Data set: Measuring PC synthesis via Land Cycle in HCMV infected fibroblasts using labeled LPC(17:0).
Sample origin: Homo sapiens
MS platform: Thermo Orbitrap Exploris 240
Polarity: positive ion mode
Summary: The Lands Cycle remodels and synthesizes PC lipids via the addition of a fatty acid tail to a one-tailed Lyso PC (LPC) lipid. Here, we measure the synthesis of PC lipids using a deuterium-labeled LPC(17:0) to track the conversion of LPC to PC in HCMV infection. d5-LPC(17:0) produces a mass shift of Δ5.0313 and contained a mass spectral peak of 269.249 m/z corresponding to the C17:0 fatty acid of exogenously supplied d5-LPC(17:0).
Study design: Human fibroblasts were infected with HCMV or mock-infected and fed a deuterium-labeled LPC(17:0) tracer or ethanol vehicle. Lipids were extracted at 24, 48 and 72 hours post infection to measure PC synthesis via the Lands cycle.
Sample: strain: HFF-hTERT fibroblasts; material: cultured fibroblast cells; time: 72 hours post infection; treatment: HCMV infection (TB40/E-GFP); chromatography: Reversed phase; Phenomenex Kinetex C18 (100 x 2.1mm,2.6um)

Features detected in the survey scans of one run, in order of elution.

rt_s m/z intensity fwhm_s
533 852.728 2.9e5 50
533 399.338 1.2e5 7
533 818.658 1.5e5 9
533 806.657 1.1e5 8
533 771.653 1.1e5 18
533 568.363 1.1e5 4
534 498.400 1.2e5 13
534 811.641 1.2e5 5
534 875.657 9.6e4 7
535 758.652 3.8e5 30
535 537.523 1.9e5 4
535 555.534 1.8e5 4
535 577.517 1.8e5 6
535 427.173 1.2e5 5
535 665.591 1.2e5 9
535 801.656 1.0e5 6
535 802.667 4.8e5 15
535 735.734 4.4e5 6
535 842.687 3.9e5 7
535 775.746 3.8e5 4
535 625.632 2.7e5 6
535 612.608 2.0e5 4
535 1326.179 1.8e5 4
535 707.702 1.8e5 2
535 886.713 1.8e5 20
535 738.596 1.6e5 4
535 676.631 1.5e5 3
535 813.544 1.3e5 17
535 1188.373 1.2e5 5
535 520.363 1.0e5 3
537 684.650 6.8e5 4
537 852.648 2.5e5 5
537 597.545 2.2e5 6
537 704.655 1.6e5 34
537 819.722 1.4e5 11
537 887.717 1.3e5 14
537 870.773 1.1e5 16
537 743.623 1.1e5 9
538 1272.092 9.5e5 4
538 1324.169 8.4e5 9
